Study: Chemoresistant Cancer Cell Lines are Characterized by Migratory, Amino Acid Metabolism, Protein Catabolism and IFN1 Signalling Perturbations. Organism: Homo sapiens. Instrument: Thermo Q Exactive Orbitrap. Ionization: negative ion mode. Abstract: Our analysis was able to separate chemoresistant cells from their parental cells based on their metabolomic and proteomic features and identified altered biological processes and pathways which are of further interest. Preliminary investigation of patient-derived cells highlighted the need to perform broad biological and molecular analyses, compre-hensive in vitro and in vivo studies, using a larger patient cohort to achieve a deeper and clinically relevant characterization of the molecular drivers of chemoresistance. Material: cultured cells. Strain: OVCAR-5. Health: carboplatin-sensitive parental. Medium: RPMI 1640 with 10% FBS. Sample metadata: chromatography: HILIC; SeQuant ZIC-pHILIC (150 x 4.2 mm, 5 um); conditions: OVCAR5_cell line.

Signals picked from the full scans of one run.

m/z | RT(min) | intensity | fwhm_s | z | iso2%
133.9915 | 7.91 | 5.9e5 | 12 | - | -
203.0019 | 7.94 | 4.4e5 | 15 | - | -
496.5887 | 7.97 | 2.4e5 | 27 | - | -
103.0397 | 7.98 | 3.5e5 | 9 | - | -
203.8082 | 8.00 | 2.4e5 | 11 | - | -
230.8530 | 8.01 | 3.0e5 | 52 | - | -
388.6958 | 8.03 | 3.3e5 | 37 | - | -
389.6909 | 8.05 | 1.3e6 | 156 | - | -
295.7681 | 8.05 | 1.3e6 | 175 | - | -
164.0351 | 8.05 | 3.5e5 | 11 | - | -
125.0354 | 8.06 | 3.2e5 | 12 | - | -
392.6628 | 8.06 | 2.3e5 | 54 | - | -
316.0010 | 8.09 | 6.7e5 | 46 | - | -
294.7299 | 8.09 | 3.4e5 | 25 | - | -
252.0872 | 8.11 | 7.7e5 | 15 | - | -
382.7013 | 8.11 | 4.3e5 | 68 | - | -
205.8681 | 8.11 | 4.2e5 | 7 | - | -
203.8187 | 8.11 | 3.3e5 | 43 | - | -
299.7631 | 8.11 | 2.8e5 | 52 | - | -
162.0227 | 8.11 | 2.4e5 | 18 | - | -
654.4903 | 8.11 | 2.4e5 | 19 | - | -
192.0334 | 8.12 | 6.5e5 | 18 | - | -
204.0663 | 8.14 | 2.2e6 | 14 | 1 | -
115.0398 | 8.14 | 5.9e5 | 24 | - | -
205.7999 | 8.14 | 3.9e5 | 11 | - | -
203.8020 | 8.14 | 3.4e5 | 11 | - | -
210.8630 | 8.14 | 3.3e5 | 56 | - | -
158.0456 | 8.20 | 3.3e5 | 13 | - | -
303.7302 | 8.21 | 4.7e5 | 68 | - | -
591.3425 | 8.21 | 2.7e5 | 16 | - | -
294.7008 | 8.21 | 2.6e5 | 6 | - | -
161.0452 | 8.23 | 5.4e5 | 21 | - | -
186.0404 | 8.23 | 3.8e5 | 13 | - | -
587.2005 | 8.26 | 5.3e5 | 84 | - | -
232.8512 | 8.26 | 2.6e5 | 50 | - | -
218.0668 | 8.30 | 1.5e6 | 13 | - | -
465.1803 | 8.30 | 7.8e5 | 18 | - | -
205.7949 | 8.30 | 5.7e5 | 22 | - | -
203.7978 | 8.30 | 4.7e5 | 12 | - | -
281.0623 | 8.30 | 4.1e5 | 11 | - | -
205.8577 | 8.30 | 3.1e5 | 18 | - | -
409.1069 | 8.33 | 2.3e5 | 11 | - | -
103.0398 | 8.35 | 1.2e6 | 17 | - | -
111.0198 | 8.35 | 1.0e6 | 11 | - | -
179.0347 | 8.35 | 7.3e5 | 15 | - | -
96.9695 | 8.36 | 5.7e5 | 51 | - | -
301.7321 | 8.36 | 3.0e5 | 28 | - | -
204.8381 | 8.39 | 7.9e5 | 156 | - | -
291.0983 | 8.42 | 2.3e5 | 10 | - | -
438.1336 | 8.44 | 6.2e5 | 22 | - | -
218.5629 | 8.44 | 5.9e5 | 18 | - | -
280.0252 | 8.44 | 2.5e5 | 11 | - | -
160.0612 | 8.45 | 1.5e6 | 14 | 1 | -
300.7582 | 8.45 | 1.1e6 | 158 | - | -
317.9993 | 8.45 | 5.7e5 | 46 | - | -
134.0609 | 8.45 | 5.0e5 | 14 | - | -
205.8056 | 8.45 | 2.7e5 | 17 | - | -
296.7278 | 8.45 | 2.7e5 | 31 | - | -
350.2543 | 8.47 | 1.7e6 | 52 | 1 | -
189.0336 | 8.47 | 1.6e6 | 18 | - | -
272.0536 | 8.47 | 2.7e5 | 12 | - | -
589.1987 | 8.47 | 2.4e5 | 39 | - | -
672.4360 | 8.48 | 7.3e5 | 13 | 1 | -
280.7950 | 8.50 | 5.0e5 | 67 | - | -
249.0624 | 8.50 | 2.7e5 | 12 | - | -
181.0172 | 8.50 | 2.4e5 | 10 | - | -
487.3051 | 8.50 | 2.4e5 | 15 | - | -
240.0853 | 8.50 | 2.3e5 | 15 | - | -
134.0081 | 8.51 | 3.0e5 | 13 | - | -
437.2133 | 8.53 | 2.1e6 | 9 | 1 | 11
297.7659 | 8.53 | 8.7e5 | 179 | - | -
294.7298 | 8.53 | 3.8e5 | 21 | - | -
898.6032 | 8.53 | 2.7e5 | 9 | - | -
322.0760 | 8.53 | 2.3e5 | 12 | - | -
281.0986 | 8.54 | 1.9e6 | 13 | 1 | -
89.0242 | 8.54 | 1.4e6 | 110 | - | -
139.0069 | 8.56 | 3.5e5 | 25 | - | -
488.5980 | 8.56 | 2.5e5 | 10 | - | -
176.0385 | 8.58 | 2.5e5 | 46 | - | -
570.2116 | 8.59 | 2.6e6 | 11 | 1 | 28
222.0965 | 8.59 | 4.6e5 | 14 | - | -
479.1595 | 8.59 | 4.6e5 | 13 | - | -
239.0763 | 8.61 | 3.9e5 | 11 | - | -
306.1039 | 8.62 | 5.1e5 | 15 | - | -
416.0247 | 8.62 | 2.5e5 | 12 | - | -
175.0471 | 8.64 | 1.8e6 | 14 | 2 | -
243.0801 | 8.64 | 9.9e5 | 17 | - | -
117.0343 | 8.64 | 8.0e5 | 14 | - | -
371.0316 | 8.64 | 4.0e5 | 12 | - | -
541.9277 | 8.64 | 3.7e5 | 17 | - | -
307.1592 | 8.64 | 2.5e5 | 15 | - | -
413.0227 | 8.65 | 2.1e6 | 18 | 1 | -
153.0522 | 8.65 | 4.8e5 | 12 | - | -
307.1412 | 8.65 | 4.1e5 | 11 | - | -
626.8643 | 8.65 | 3.6e5 | 13 | - | -
103.9987 | 8.65 | 2.7e5 | 35 | - | -
354.1014 | 8.65 | 2.4e5 | 9 | - | -
87.0085 | 8.67 | 1.0e6 | 14 | - | -
324.0356 | 8.67 | 6.6e5 | 13 | - | -
414.0973 | 8.67 | 4.7e5 | 12 | - | -
188.0625 | 8.67 | 4.2e5 | 12 | - | -
263.0981 | 8.67 | 4.0e5 | 10 | - | -
170.9967 | 8.67 | 3.4e5 | 74 | - | -
203.8024 | 8.67 | 2.9e5 | 19 | - | -
384.9017 | 8.67 | 2.6e5 | 17 | - | -
382.9037 | 8.67 | 2.4e5 | 13 | - | -
457.9661 | 8.67 | 2.4e5 | 8 | - | -
273.1239 | 8.68 | 8.9e5 | 16 | - | -
539.9303 | 8.68 | 7.4e5 | 15 | 1 | -
407.0073 | 8.68 | 7.3e5 | 15 | - | -
537.9318 | 8.68 | 6.7e5 | 14 | 1 | -
369.0333 | 8.68 | 5.2e5 | 17 | - | -
137.0718 | 8.68 | 4.1e5 | 16 | - | -
473.8335 | 8.68 | 3.8e5 | 17 | - | -
459.9644 | 8.68 | 3.2e5 | 14 | - | -
325.0429 | 8.68 | 3.2e5 | 17 | - | -
278.7969 | 8.70 | 2.7e6 | 155 | - | -
415.0210 | 8.70 | 9.9e5 | 19 | - | -
373.0828 | 8.70 | 9.6e5 | 25 | 1 | -
405.0104 | 8.70 | 8.0e5 | 17 | - | -
205.8673 | 8.70 | 7.3e5 | 16 | - | -
803.4371 | 8.70 | 6.2e5 | 17 | - | -
628.8629 | 8.70 | 6.2e5 | 12 | - | -
721.1420 | 8.70 | 4.1e5 | 14 | 1 | 56
562.1887 | 8.70 | 3.2e5 | 19 | - | -
188.8287 | 8.70 | 2.5e5 | 30 | - | -
195.0328 | 8.71 | 1.2e6 | 13 | - | -
196.0725 | 8.71 | 7.9e5 | 15 | - | -
307.1485 | 8.71 | 5.7e5 | 15 | - | -
630.8606 | 8.71 | 3.2e5 | 14 | - | -
326.0336 | 8.73 | 3.5e5 | 11 | - | -
725.1932 | 8.73 | 2.7e5 | 15 | - | -
221.7889 | 8.73 | 2.4e5 | 78 | - | -
804.4408 | 8.76 | 3.5e5 | 19 | - | -
475.8309 | 8.76 | 3.1e5 | 11 | - | -
471.8357 | 8.76 | 2.3e5 | 15 | - | -
191.0194 | 8.77 | 3.4e5 | 24 | - | -
450.9972 | 8.77 | 2.3e5 | 13 | - | -
448.9992 | 8.79 | 2.9e5 | 21 | - | -
203.8691 | 8.80 | 7.0e5 | 15 | - | -
117.0555 | 8.80 | 4.9e5 | 12 | - | -
205.8000 | 8.80 | 3.4e5 | 12 | - | -
820.5688 | 8.80 | 2.5e5 | 6 | - | -
144.0299 | 8.83 | 4.9e5 | 14 | - | -
137.9536 | 8.86 | 2.3e5 | 89 | - | -
205.8479 | 8.88 | 5.0e5 | 9 | - | -
153.0524 | 8.89 | 2.4e5 | 7 | - | -
205.8579 | 8.91 | 2.4e5 | 5 | - | -
96.9353 | 8.92 | 2.8e6 | 5 | - | -
288.1086 | 8.92 | 8.3e5 | 15 | - | -
587.2004 | 8.92 | 5.3e5 | 15 | - | -
294.7992 | 8.92 | 3.9e5 | 40 | - | -
292.8009 | 8.92 | 2.7e5 | 14 | - | -
242.0124 | 8.94 | 3.2e5 | 16 | - | -
147.0659 | 8.95 | 2.9e5 | 13 | - | -
228.8385 | 8.98 | 1.3e6 | 15 | - | -
408.7015 | 8.98 | 4.4e5 | 12 | - | -
394.6598 | 8.98 | 3.3e5 | 15 | - | -
194.0454 | 8.98 | 2.9e5 | 11 | - | -
144.0663 | 9.00 | 2.1e6 | 15 | - | -
317.7710 | 9.00 | 1.4e6 | 14 | - | -
315.7730 | 9.00 | 1.0e6 | 14 | - | -
293.7703 | 9.00 | 8.6e5 | 172 | - | -
146.9081 | 9.00 | 6.8e5 | 15 | - | -
406.7035 | 9.00 | 5.0e5 | 15 | - | -
296.0995 | 9.00 | 3.9e5 | 13 | - | -
148.9062 | 9.00 | 3.2e5 | 15 | - | -
88.0402 | 9.00 | 2.8e5 | 13 | - | -
137.9077 | 9.01 | 5.9e5 | 15 | - | -
230.8363 | 9.01 | 3.6e5 | 12 | - | -
246.8041 | 9.01 | 2.4e5 | 13 | - | -
98.9335 | 9.03 | 1.7e6 | 21 | - | -
319.7694 | 9.03 | 5.6e5 | 15 | - | -
205.7959 | 9.03 | 4.8e5 | 6 | - | -
176.8674 | 9.03 | 3.9e5 | 25 | - | -
203.8014 | 9.03 | 3.9e5 | 10 | - | -
235.8404 | 9.03 | 3.9e5 | 15 | - | -
143.0347 | 9.03 | 2.7e5 | 62 | - | -
294.7083 | 9.03 | 2.5e5 | 6 | - | -
205.8579 | 9.03 | 2.4e5 | 6 | - | -
226.8404 | 9.04 | 1.5e6 | 15 | - | -
178.8657 | 9.04 | 3.7e5 | 25 | - | -
237.8386 | 9.04 | 3.7e5 | 14 | - | -
288.1562 | 9.04 | 3.0e5 | 47 | - | -
139.9060 | 9.04 | 2.5e5 | 14 | - | -
404.7050 | 9.06 | 3.1e5 | 14 | - | -
159.8866 | 9.08 | 9.5e5 | 23 | - | -
307.7257 | 9.08 | 2.7e5 | 28 | - | -
141.9204 | 9.09 | 7.2e5 | 15 | - | -
161.8843 | 9.09 | 6.1e5 | 21 | - | -
143.9187 | 9.09 | 2.7e5 | 19 | - | -
190.0717 | 9.11 | 8.5e5 | 17 | - | -
232.8512 | 9.11 | 2.7e5 | 34 | - | -
169.0616 | 9.11 | 2.4e5 | 10 | - | -
98.9336 | 9.12 | 1.7e6 | 21 | - | -
230.8530 | 9.12 | 2.8e5 | 45 | - | -
296.7974 | 9.12 | 2.6e5 | 12 | - | -
144.9752 | 9.14 | 4.7e5 | 48 | - | -
292.8008 | 9.14 | 3.0e5 | 6 | - | -
194.8337 | 9.15 | 3.1e5 | 20 | - | -
259.7824 | 9.15 | 2.6e5 | 17 | - | -
205.8687 | 9.17 | 4.6e5 | 12 | - | -
231.0438 | 9.17 | 2.9e5 | 14 | - | -
433.1394 | 9.17 | 2.5e5 | 8 | - | -
205.8659 | 9.18 | 8.0e5 | 12 | - | -
205.7924 | 9.18 | 5.2e5 | 11 | - | -
294.8207 | 9.18 | 4.0e5 | 10 | - | -
205.8055 | 9.18 | 3.9e5 | 20 | - | -
207.8631 | 9.18 | 3.5e5 | 19 | - | -
296.8188 | 9.18 | 2.5e5 | 7 | - | -
133.0504 | 9.20 | 2.5e5 | 18 | - | -
89.0242 | 9.23 | 2.3e6 | 22 | - | -
142.0507 | 9.23 | 8.4e5 | 14 | - | -
205.8480 | 9.23 | 3.8e5 | 7 | - | -
203.8082 | 9.24 | 3.3e5 | 20 | - | -
190.0175 | 9.26 | 6.4e5 | 15 | - | -
216.0872 | 9.26 | 5.9e5 | 14 | - | -
307.8482 | 9.26 | 4.1e5 | 15 | - | -
169.0980 | 9.26 | 3.4e5 | 45 | - | -
309.8458 | 9.27 | 5.7e5 | 13 | - | -
289.0303 | 9.27 | 2.8e5 | 11 | - | -
231.9761 | 9.27 | 2.6e5 | 15 | - | -
185.1053 | 9.29 | 7.4e5 | 27 | 2 | -
619.3558 | 9.29 | 3.7e5 | 15 | - | -
200.9839 | 9.30 | 5.3e5 | 9 | - | -
287.0317 | 9.30 | 5.3e5 | 11 | - | -
311.8432 | 9.30 | 3.5e5 | 13 | - | -
191.9837 | 9.32 | 2.5e6 | 14 | 1 | 47
211.9473 | 9.32 | 7.2e5 | 10 | - | -
487.3050 | 9.32 | 3.7e5 | 12 | - | -
110.9756 | 9.32 | 3.2e5 | 12 | - | -
300.8795 | 9.32 | 2.8e5 | 15 | - | -
289.9171 | 9.32 | 2.3e5 | 13 | - | -
618.3529 | 9.33 | 1.2e6 | 15 | - | -
209.9495 | 9.33 | 8.5e5 | 12 | - | -
563.3106 | 9.33 | 5.3e5 | 14 | 1 | -
292.7328 | 9.33 | 2.5e5 | 22 | - | -
203.8683 | 9.35 | 5.8e5 | 25 | - | -
453.3340 | 9.36 | 2.4e5 | 8 | - | -
205.8116 | 9.39 | 5.7e5 | 152 | - | -
100.9854 | 9.41 | 7.1e5 | 76 | - | -
278.9484 | 9.42 | 2.7e5 | 15 | - | -
591.3425 | 9.42 | 2.3e5 | 12 | - | -
103.0398 | 9.45 | 1.3e6 | 28 | - | -
187.0972 | 9.45 | 3.3e5 | 11 | - | -
203.8141 | 9.47 | 5.0e5 | 149 | - | -
196.8317 | 9.47 | 4.5e5 | 13 | - | -
90.0275 | 9.48 | 1.9e6 | 7 | - | -
216.7951 | 9.48 | 1.4e6 | 47 | - | -
159.8866 | 9.48 | 7.2e5 | 21 | - | -
141.9204 | 9.48 | 4.5e5 | 11 | - | -
89.0140 | 9.48 | 3.9e5 | 5 | - | -
196.0281 | 9.48 | 3.7e5 | 13 | - | -
194.8338 | 9.48 | 3.7e5 | 12 | - | -
212.7998 | 9.50 | 1.7e6 | 38 | - | -
98.9335 | 9.51 | 1.6e6 | 31 | - | -
208.8334 | 9.53 | 4.5e5 | 25 | - | -
205.8519 | 9.54 | 6.1e5 | 165 | - | -
203.8538 | 9.54 | 4.9e5 | 163 | - | -
257.9594 | 9.54 | 4.1e5 | 18 | - | -
741.4964 | 9.56 | 5.2e5 | 17 | - | -
305.7280 | 9.56 | 4.7e5 | 65 | - | -
433.1395 | 9.56 | 3.8e5 | 20 | - | -
391.0711 | 9.56 | 2.8e5 | 12 | - | -
435.1380 | 9.58 | 2.4e5 | 9 | - | -
587.2004 | 9.59 | 6.5e5 | 17 | 1 | 40
299.7633 | 9.59 | 3.7e5 | 11 | - | -
332.6593 | 9.59 | 2.9e5 | 23 | - | -
296.7278 | 9.59 | 2.6e5 | 63 | - | -
616.4073 | 9.61 | 2.5e5 | 10 | - | -
515.3267 | 9.62 | 1.5e6 | 36 | 1 | -
261.9696 | 9.62 | 7.2e5 | 13 | - | -
111.0197 | 9.62 | 4.3e5 | 12 | - | -
147.0447 | 9.62 | 2.6e5 | 15 | - | -
585.2033 | 9.64 | 6.9e5 | 16 | - | -
263.9674 | 9.64 | 4.0e5 | 12 | - | -
243.0619 | 9.64 | 2.9e5 | 13 | - | -
303.7302 | 9.65 | 7.3e5 | 81 | - | -
301.0560 | 9.65 | 5.9e5 | 14 | - | -
323.6937 | 9.65 | 4.3e5 | 25 | - | -
246.0019 | 9.65 | 3.0e5 | 14 | - | -
258.0783 | 9.65 | 2.8e5 | 11 | - | -
188.0560 | 9.67 | 2.1e6 | 15 | - | -
740.4943 | 9.67 | 1.4e6 | 23 | - | -
244.0042 | 9.67 | 6.8e5 | 11 | - | -
205.7993 | 9.67 | 6.1e5 | 5 | - | -
203.8017 | 9.67 | 5.0e5 | 5 | - | -
259.9571 | 9.67 | 2.8e5 | 18 | - | -
221.7889 | 9.67 | 2.7e5 | 19 | - | -
174.0986 | 9.68 | 2.5e6 | 15 | - | -
205.8692 | 9.68 | 4.1e5 | 5 | - | -
203.8701 | 9.68 | 4.0e5 | 5 | - | -
355.0348 | 9.68 | 3.8e5 | 11 | - | -
231.1233 | 9.68 | 3.3e5 | 13 | - | -
372.1040 | 9.68 | 2.7e5 | 7 | - | -
301.7323 | 9.70 | 4.6e5 | 35 | - | -
89.0475 | 9.71 | 2.6e5 | 5 | - | -
89.0138 | 9.73 | 1.9e6 | 9 | - | -
89.0184 | 9.73 | 1.7e6 | 10 | - | -
229.7905 | 9.73 | 3.8e5 | 26 | - | -
128.0515 | 9.74 | 3.6e5 | 5 | - | -
89.0016 | 9.74 | 2.7e5 | 15 | - | -
187.8575 | 9.77 | 2.9e5 | 11 | - | -
245.0774 | 9.79 | 6.5e5 | 14 | - | -
392.6625 | 9.79 | 3.1e5 | 31 | - | -
89.0351 | 9.80 | 1.4e6 | 8 | - | -
374.1203 | 9.80 | 4.6e5 | 12 | - | -
639.3776 | 9.82 | 1.1e6 | 30 | 1 | -
157.0503 | 9.82 | 2.7e5 | 13 | - | -
190.0095 | 9.82 | 2.5e5 | 8 | - | -
138.8600 | 9.82 | 2.3e5 | 6 | - | -
128.0532 | 9.83 | 7.7e5 | 7 | - | -
203.8691 | 9.83 | 4.2e5 | 8 | - | -
205.8670 | 9.83 | 4.2e5 | 9 | - | -
214.7976 | 9.85 | 2.3e6 | 48 | - | -
218.7928 | 9.85 | 4.0e5 | 32 | - | -
98.9666 | 9.85 | 3.1e5 | 11 | - | -
123.9063 | 9.85 | 2.8e5 | 10 | - | -
128.0166 | 9.86 | 4.1e5 | 13 | - | -
321.6960 | 9.86 | 3.3e5 | 45 | - | -
355.8221 | 9.88 | 4.6e5 | 12 | - | -
257.8890 | 9.89 | 2.8e6 | 36 | - | -
350.8180 | 9.89 | 7.2e5 | 39 | - | -
638.3807 | 9.89 | 4.4e5 | 15 | - | -
167.0573 | 9.89 | 3.3e5 | 7 | - | -
259.8871 | 9.91 | 2.3e6 | 37 | - | -
183.1388 | 9.91 | 3.4e5 | 7 | - | -
133.0310 | 9.91 | 3.3e5 | 5 | - | -
221.9467 | 9.92 | 3.6e5 | 14 | - | -
418.8944 | 9.92 | 3.6e5 | 8 | - | -
296.8998 | 9.94 | 3.5e5 | 7 | - | -
89.0128 | 9.95 | 1.8e6 | 5 | - | -
511.7716 | 9.95 | 4.1e5 | 5 | - | -
89.0332 | 9.97 | 2.1e6 | 7 | - | -
128.0507 | 9.97 | 9.4e5 | 6 | - | -
187.0691 | 9.97 | 4.1e5 | 8 | - | -
146.0456 | 9.98 | 2.7e6 | 13 | - | -
281.8484 | 9.98 | 4.9e5 | 15 | - | -
337.0095 | 9.98 | 4.7e5 | 8 | - | -
348.8198 | 10.01 | 1.5e6 | 38 | - | -
286.9377 | 10.03 | 1.0e6 | 21 | - | -
89.4501 | 10.03 | 6.1e5 | 7 | - | -
279.8507 | 10.04 | 2.1e6 | 25 | - | -
128.0192 | 10.04 | 1.9e6 | 4 | - | -
422.8391 | 10.04 | 1.5e6 | 17 | - | -
89.0013 | 10.04 | 7.3e5 | 7 | - | -
455.7181 | 10.04 | 6.4e5 | 26 | - | -
116.0714 | 10.04 | 4.9e5 | 87 | - | -
127.9956 | 10.04 | 3.3e5 | 6 | - | -
266.8892 | 10.06 | 2.0e6 | 27 | - | -
115.0201 | 10.06 | 1.9e6 | 24 | - | -
368.7835 | 10.06 | 1.5e6 | 30 | - | -
284.9400 | 10.06 | 1.4e6 | 15 | - | -
168.9563 | 10.06 | 8.8e5 | 25 | - | -
89.0458 | 10.06 | 8.7e5 | 12 | - | -
261.8853 | 10.06 | 6.3e5 | 34 | - | -
170.9545 | 10.06 | 4.5e5 | 19 | - | -
418.8426 | 10.07 | 2.3e6 | 19 | - | -
364.7871 | 10.07 | 1.6e6 | 26 | - | -
88.6008 | 10.07 | 9.9e5 | 8 | - | -
186.9224 | 10.07 | 6.9e5 | 27 | - | -
114.0240 | 10.07 | 6.0e5 | 15 | - | -
205.8664 | 10.07 | 4.2e5 | 15 | - | -
268.8875 | 10.09 | 1.7e6 | 29 | - | -
761.4569 | 10.09 | 7.8e5 | 14 | - | -
305.7283 | 10.09 | 4.8e5 | 11 | - | -
179.9549 | 10.10 | 2.3e6 | 24 | - | -
219.0774 | 10.10 | 5.8e5 | 14 | - | -
188.9201 | 10.10 | 4.0e5 | 31 | - | -
366.7854 | 10.12 | 2.3e6 | 31 | - | -
87.0085 | 10.12 | 1.3e6 | 15 | - | -
333.9065 | 10.12 | 1.2e6 | 15 | - | -
509.7733 | 10.12 | 5.3e5 | 23 | - | -
240.9780 | 10.12 | 5.0e5 | 13 | - | -
221.0118 | 10.14 | 2.1e6 | 15 | - | -
182.8494 | 10.14 | 8.6e5 | 15 | - | -
96.9695 | 10.14 | 8.5e5 | 27 | - | -
275.9158 | 10.14 | 8.0e5 | 13 | - | -
186.0540 | 10.14 | 6.4e5 | 17 | - | -
357.8200 | 10.14 | 5.2e5 | 29 | - | -
762.4594 | 10.15 | 5.8e5 | 7 | - | -
89.0463 | 10.17 | 9.6e5 | 4 | - | -
180.8523 | 10.17 | 8.4e5 | 13 | - | -
322.0406 | 10.18 | 1.0e6 | 17 | - | -
128.0726 | 10.18 | 8.1e5 | 6 | - | -
218.0666 | 10.20 | 2.0e6 | 22 | - | -
346.8213 | 10.20 | 1.2e6 | 37 | - | -
273.9184 | 10.20 | 9.9e5 | 15 | - | -
89.0356 | 10.20 | 8.4e5 | 5 | - | -
199.1336 | 10.20 | 5.2e5 | 11 | - | -
293.1754 | 10.20 | 3.5e5 | 5 | - | -
188.0606 | 10.21 | 2.2e6 | 8 | - | -
252.9523 | 10.21 | 7.5e5 | 19 | - | -
127.9988 | 10.23 | 1.0e6 | 12 | - | -
225.0065 | 10.24 | 7.8e5 | 8 | - | -
138.8596 | 10.24 | 6.0e5 | 9 | - | -
316.9183 | 10.26 | 4.8e5 | 6 | - | -
460.1936 | 10.27 | 8.4e5 | 11 | - | -
320.0434 | 10.29 | 9.8e5 | 13 | - | -
318.9158 | 10.29 | 4.7e5 | 14 | - | -
